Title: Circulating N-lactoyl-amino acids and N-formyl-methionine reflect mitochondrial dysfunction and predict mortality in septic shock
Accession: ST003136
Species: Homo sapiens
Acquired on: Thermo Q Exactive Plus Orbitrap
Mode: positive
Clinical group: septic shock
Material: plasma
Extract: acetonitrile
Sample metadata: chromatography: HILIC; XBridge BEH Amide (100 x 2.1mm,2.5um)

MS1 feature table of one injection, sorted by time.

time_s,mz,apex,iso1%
301,167.031,6.6e5,-
301,251.136,6.2e5,-
301,372.066,5.0e5,-
301,293.113,4.1e5,-
301,359.124,4.0e5,-
301,408.074,3.5e5,-
301,195.074,3.5e5,-
301,188.176,3.2e5,-
301,197.090,3.1e5,-
301,430.162,2.9e5,-
301,95.060,2.8e5,-
301,281.068,1.8e5,-
301,201.044,9.4e4,-
303,140.068,1.1e6,-
303,84.081,6.1e5,-
303,374.035,1.6e5,-
303,359.135,1.5e5,-
303,98.060,1.5e5,-
303,208.094,1.4e5,-
303,295.001,1.3e5,-
303,203.149,1.3e5,-
303,433.236,1.2e5,-
303,289.071,1.1e5,-
304,175.108,6.4e5,-
304,233.113,6.0e5,-
304,158.092,3.9e5,-
304,285.581,3.3e5,-
304,214.082,2.8e5,-
304,157.097,2.6e5,-
304,215.060,2.2e5,-
304,503.114,2.2e5,-
304,478.089,2.0e5,-
304,292.150,1.5e5,-
304,221.042,1.5e5,-
304,330.098,8.2e4,-
305,225.047,8.4e5,-
305,391.102,7.0e5,-
305,177.087,6.9e5,-
305,136.076,6.5e5,-
305,397.122,6.2e5,-
305,165.055,5.4e5,-
305,145.097,5.0e5,-
305,395.156,4.1e5,-
305,180.069,2.7e5,-
305,98.035,2.6e5,-
305,108.048,2.5e5,-
305,388.133,1.8e5,-
305,142.086,1.7e5,-
305,115.062,1.6e5,-
305,403.141,1.6e5,-
305,131.082,1.1e5,-
305,119.049,9.1e4,-
305,224.044,7.6e4,-
305,135.080,7.5e4,-
305,119.085,6.7e4,-
306,418.132,1.1e6,16
306,396.150,8.0e5,16
306,242.113,6.0e5,-
306,116.029,6.0e5,-
306,221.063,5.6e5,-
306,174.124,5.5e5,-
306,227.064,5.4e5,-
306,116.056,4.5e5,-
306,130.050,3.9e5,-
306,187.071,3.5e5,-
306,230.114,3.3e5,-
306,145.108,3.3e5,-
306,408.096,2.6e5,-
306,394.143,2.4e5,62
306,335.102,1.6e5,-
306,261.011,1.5e5,-
306,113.035,1.3e5,-
306,103.050,1.2e5,-
306,187.079,1.2e5,-
306,242.067,1.1e5,-
306,223.966,1.0e5,-
306,304.991,9.1e4,-
306,87.055,7.8e4,-
307,139.050,6.6e5,-
307,150.077,6.2e5,-
307,118.123,5.8e5,-
307,280.104,5.6e5,-
307,203.061,5.4e5,-
307,119.016,5.2e5,-
307,271.092,4.3e5,-
307,209.083,3.5e5,-
307,174.087,3.2e5,-
307,236.095,3.2e5,-
307,144.066,3.0e5,-
307,86.060,3.0e5,-
307,239.106,3.0e5,-
307,271.075,2.7e5,-
307,261.088,2.7e5,-
307,120.081,2.6e5,-
307,82.945,2.5e5,-
307,227.083,2.4e5,-
307,262.085,2.3e5,-
307,160.060,2.0e5,-
307,196.082,1.9e5,-
307,178.071,1.5e5,-
307,169.058,1.4e5,-
307,519.101,1.1e5,-
307,218.093,8.8e4,-
308,163.060,1.1e6,-
308,204.087,9.3e5,-
308,162.076,8.9e5,-
308,324.138,7.9e5,23
308,166.086,5.6e5,-
308,117.068,5.1e5,-
308,270.131,4.7e5,-
308,220.118,3.4e5,-
308,186.076,3.3e5,-
308,390.107,3.2e5,-
308,87.044,3.0e5,-
308,509.163,3.0e5,-
308,221.113,2.7e5,-
308,260.070,2.6e5,-
308,300.130,2.4e5,-
308,203.139,2.2e5,-
308,126.055,2.1e5,-
308,210.073,1.5e5,-
308,283.116,1.4e5,-
308,392.105,1.3e5,-
308,438.096,1.2e5,-
308,95.024,1.1e5,-
308,201.087,1.1e5,-
308,529.142,1.0e5,-
308,81.034,9.4e4,-
308,268.103,7.4e4,-
308,100.039,5.9e4,-
309,185.092,6.4e5,-
309,275.081,5.6e5,-
309,454.600,3.8e5,-
309,102.045,3.8e5,-
309,150.058,3.4e5,-
309,331.129,2.6e5,-
309,260.009,2.4e5,-
309,133.059,2.1e5,-
309,115.050,2.1e5,-
309,288.040,1.9e5,-
309,396.126,1.8e5,-
309,343.650,1.5e5,-
309,698.257,1.5e5,-
309,458.023,1.4e5,-
309,438.588,1.3e5,-
309,551.182,1.2e5,-
309,189.087,1.2e5,-
309,96.044,1.1e5,-
309,133.032,1.1e5,-
309,101.006,1.1e5,-
309,392.166,1.1e5,-
309,209.092,1.1e5,-
309,119.082,1.0e5,-
309,205.097,9.3e4,-
309,155.043,8.9e4,-
309,408.180,8.6e4,-
309,108.010,8.2e4,-
309,241.093,7.3e4,-
309,170.118,6.3e4,-
311,177.033,1.1e6,10
311,161.092,9.8e5,-
311,97.028,8.1e5,-
311,89.042,7.9e5,-
311,127.039,7.2e5,-
311,328.139,7.0e5,14
311,151.070,5.6e5,-
311,312.111,5.2e5,-
311,517.063,4.7e5,-
311,111.055,3.6e5,-
311,168.096,3.6e5,-
311,203.114,3.3e5,-
311,169.080,3.1e5,-
311,109.029,2.7e5,-
311,133.061,2.4e5,-
311,318.131,2.3e5,-
311,371.126,1.7e5,-
311,99.044,1.4e5,-
311,305.134,1.3e5,-
311,175.071,1.0e5,-
311,203.102,1.0e5,-
311,386.146,1.0e5,-
311,409.112,9.6e4,-
311,174.957,6.9e4,-
311,146.980,6.6e4,-
312,269.074,7.6e5,-
312,317.056,6.2e5,-
312,370.064,4.9e5,-
312,365.105,2.6e5,-
312,248.090,2.1e5,-
312,185.103,1.4e5,-
312,144.982,1.4e5,-
312,246.170,1.3e5,-
312,291.119,1.2e5,-
312,240.629,1.2e5,-
312,174.113,1.1e5,-
312,115.049,1.1e5,-
312,216.098,8.1e4,-
312,150.086,8.1e4,-
312,214.090,7.3e4,-
312,418.156,5.4e4,-
